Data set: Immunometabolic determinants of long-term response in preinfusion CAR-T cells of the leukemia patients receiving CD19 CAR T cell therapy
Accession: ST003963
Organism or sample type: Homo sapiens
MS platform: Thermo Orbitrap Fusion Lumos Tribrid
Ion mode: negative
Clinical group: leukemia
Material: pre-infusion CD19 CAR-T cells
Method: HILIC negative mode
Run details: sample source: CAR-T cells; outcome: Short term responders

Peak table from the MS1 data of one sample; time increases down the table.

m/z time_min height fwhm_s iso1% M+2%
277.0328 5.14 6.6e4 5 - -
168.8323 5.14 6.0e4 5 - -
191.8582 5.14 6.0e4 4 - -
161.8423 5.14 5.5e4 5 - -
321.0646 5.14 5.4e4 4 - -
151.0262 5.14 5.2e4 4 - -
215.8606 5.14 5.1e4 4 - -
217.8580 5.14 4.8e4 3 - -
110.8991 5.14 4.7e4 5 - -
159.8452 5.14 4.7e4 4 - -
201.6825 5.14 4.7e4 7 - -
168.9142 5.14 4.6e4 7 - -
300.0674 5.14 4.1e4 4 - -
469.1415 5.14 4.0e4 4 - -
342.0780 5.14 3.8e4 4 - -
301.0514 5.14 3.7e4 2 - -
170.9112 5.14 3.5e4 7 - -
202.4722 5.14 3.4e4 6 - -
231.0875 5.14 3.2e4 29 - -
276.0658 5.14 3.2e4 11 - -
173.9679 5.14 3.2e4 7 - -
217.0651 5.14 3.1e4 7 - -
242.8799 5.14 3.1e4 4 - -
222.9908 5.14 3.0e4 6 - -
172.0210 5.14 2.8e4 2 - -
335.0803 5.14 2.8e4 4 - -
165.8372 5.14 2.8e4 5 - -
129.9944 5.14 2.8e4 3 - -
278.9748 5.14 2.7e4 3 - -
442.1420 5.14 2.7e4 4 - -
132.9002 5.15 8.3e4 5 - -
132.8679 5.15 4.9e4 14 - -
134.8653 5.15 4.7e4 9 - -
155.9112 5.15 2.9e4 7 - -
177.8601 5.15 2.7e4 26 - -
116.0040 5.16 7.7e4 7 - -
219.8551 5.16 5.6e4 8 - -
221.8522 5.16 4.8e4 5 - -
158.8467 5.16 4.1e4 7 - -
134.8972 5.16 2.6e4 3 - -
118.0010 5.17 5.0e4 7 - -
157.9083 5.17 2.7e4 5 - -
202.0644 5.18 1.3e5 6 - -
125.9001 5.19 2.8e4 17 - -
330.9191 5.24 7.6e4 13 - -
312.9085 5.25 4.4e4 15 - -
332.9161 5.27 3.0e4 13 - -
202.0897 5.29 8.8e4 4 - -
276.9316 5.29 6.2e4 13 - -
252.9417 5.29 6.1e4 16 - -
202.0571 5.29 5.4e4 6 - -
258.9210 5.30 5.8e4 12 - -
202.0580 5.37 2.9e4 3 - -
180.8597 5.38 3.4e4 37 - -
166.1326 5.39 1.8e5 8 8 -
202.0612 5.43 6.9e4 5 - -
201.6851 5.43 3.0e4 12 - -
202.0644 5.44 1.5e5 13 - -
91.0302 5.44 9.6e4 3 - -
223.0289 5.44 7.3e4 4 - -
128.9993 5.45 1.7e5 7 - -
130.9963 5.45 1.2e5 6 - -
225.0260 5.45 8.1e4 4 - -
135.0313 5.45 4.6e4 10 - -
303.0503 5.46 2.1e5 8 11 30
203.0494 5.46 3.1e4 5 - -
91.0302 5.48 8.5e4 3 - -
152.1170 5.49 6.4e4 18 - -
131.0351 5.49 2.2e5 14 - -
72.9931 5.50 2.2e5 4 - -
119.0351 5.51 3.1e5 3 - -
133.0143 5.51 4.2e4 7 - -
175.0249 5.51 3.4e4 9 - -
91.0302 5.52 7.5e4 8 - -
131.0351 5.53 2.4e5 2 - -
75.0101 5.54 3.6e4 6 - -
104.0100 5.55 3.6e4 6 - -
98.0248 5.56 2.3e5 45 - -
131.0351 5.57 2.8e5 2 - -
136.9912 5.58 7.8e4 17 - -
119.0351 5.59 2.9e5 4 - -
96.9876 5.59 5.2e4 9 - -
197.0128 5.59 4.0e4 13 - -
89.0270 5.59 2.8e4 7 - -
70.9461 5.60 3.1e5 29 - -
140.9760 5.60 2.5e5 10 - -
72.9431 5.60 2.3e5 29 - -
142.9730 5.60 2.2e5 13 - -
202.0900 5.60 1.9e5 8 - -
195.9764 5.60 1.2e5 10 - -
89.9697 5.60 1.1e5 13 - -
94.9906 5.60 1.1e5 9 - -
123.9494 5.60 9.0e4 10 - -
125.9465 5.60 7.8e4 13 - -
193.9793 5.60 7.6e4 11 - -
144.9701 5.60 7.1e4 13 - -
197.9735 5.60 5.1e4 11 - -
108.9199 5.60 4.9e4 11 - -
106.9229 5.60 4.6e4 10 - -
144.9919 5.60 4.2e4 35 - -
74.9402 5.60 4.0e4 29 - -
75.0107 5.60 3.9e4 9 - -
127.9435 5.60 2.8e4 10 - -
120.0605 5.60 1.3e5 20 - -
150.0675 5.60 6.2e4 15 - -
131.0351 5.61 2.9e5 9 6 -
77.0546 5.61 1.6e5 11 - -
105.0194 5.61 1.3e5 12 - -
156.0303 5.61 6.9e4 31 - -
94.9950 5.61 5.1e4 34 - -
288.7786 5.61 3.9e4 9 - -
134.0362 5.61 3.5e4 25 - -
136.0518 5.61 3.2e4 24 - -
132.0303 5.61 3.2e4 18 - -
143.0360 5.62 8.8e4 161 - -
133.0522 5.62 8.1e4 13 - -
106.0777 5.62 8.1e4 16 - -
173.0820 5.62 7.9e4 30 - -
142.0510 5.62 7.7e4 40 - -
199.0364 5.62 6.6e4 39 - -
159.0300 5.62 4.1e4 36 - -
170.0459 5.62 3.3e4 76 - -
162.9825 5.63 4.0e4 16 - -
168.9895 5.63 3.3e4 15 - -
130.9574 5.65 1.1e5 38 - -
103.0038 5.66 1.8e5 16 - -
209.9340 5.66 7.9e4 7 - -
144.0303 5.66 4.8e4 31 - -
195.9062 5.66 3.8e4 5 - -
100.0405 5.66 2.9e4 61 - -
89.0272 5.66 2.9e4 3 - -
164.8362 5.67 1.9e5 7 - -
221.8423 5.67 7.0e4 7 - -
104.0100 5.67 5.0e4 8 - -
212.9279 5.67 3.1e4 7 - -
229.1081 5.67 2.7e4 7 - -
96.9697 5.68 2.1e5 4 - -
78.9591 5.68 1.2e5 4 - -
91.0302 5.68 1.0e5 4 - -
160.9356 5.68 7.2e4 7 - -
132.9464 5.68 4.2e4 5 - -
116.0100 5.69 1.9e5 4 - -
108.9020 5.69 1.6e5 5 - -
241.9025 5.69 1.4e5 7 - -
150.0422 5.69 6.6e4 6 - -
155.0098 5.69 3.6e4 39 - -
202.1056 5.69 2.9e4 10 - -
345.0594 5.70 3.0e5 4 14 33
194.9061 5.70 2.9e5 6 - -
135.9451 5.70 2.6e5 5 - -
239.9054 5.70 2.5e5 6 - -
173.0042 5.70 1.8e5 30 - -
371.1046 5.70 1.8e5 4 17 36
132.9003 5.70 1.7e5 6 - -
293.1759 5.70 1.3e5 28 - -
137.8918 5.70 1.2e5 6 - -
110.8991 5.70 1.1e5 5 - -
318.0610 5.70 9.1e4 4 - -
201.8027 5.70 8.6e4 5 - -
164.8394 5.70 7.7e4 5 - -
144.8697 5.70 6.2e4 5 - -
242.1762 5.70 6.0e4 11 - -
173.0455 5.70 6.0e4 12 - -
442.1421 5.70 5.8e4 5 - -
267.0541 5.70 5.6e4 5 - -
217.8580 5.70 5.6e4 4 - -
146.8668 5.70 5.3e4 5 - -
321.0647 5.70 5.2e4 5 - -
213.0170 5.70 5.1e4 5 - -
215.8607 5.70 5.1e4 4 - -
270.7979 5.70 4.6e4 2 - -
295.0853 5.70 4.5e4 5 - -
236.9528 5.70 4.4e4 4 - -
132.9544 5.70 4.4e4 37 - -
193.8143 5.70 3.9e4 4 - -
363.0701 5.70 3.9e4 5 - -
172.8305 5.70 3.8e4 5 - -
469.1416 5.70 3.7e4 4 - -
219.8551 5.70 3.6e4 5 - -
295.0339 5.70 3.2e4 4 - -
540.1788 5.70 3.2e4 4 - -
286.0506 5.70 3.1e4 6 - -
243.8997 5.70 3.1e4 6 - -
156.8658 5.70 2.9e4 8 - -
320.0581 5.70 2.7e4 5 - -
301.0516 5.70 2.6e4 4 - -
155.8658 5.71 2.5e5 7 - -
202.0897 5.71 2.1e5 5 - -
96.9221 5.71 1.5e5 5 - -
195.0450 5.71 1.3e5 6 - -
137.9406 5.71 1.0e5 20 - -
150.8867 5.71 8.6e4 3 - -
215.0923 5.71 8.5e4 7 - -
152.8838 5.71 7.9e4 4 - -
162.8425 5.71 7.5e4 5 - -
170.8332 5.71 7.5e4 5 - -
175.0013 5.71 7.1e4 27 - -
260.0709 5.71 7.1e4 4 - -
268.8008 5.71 6.8e4 3 - -
277.0328 5.71 6.7e4 5 - -
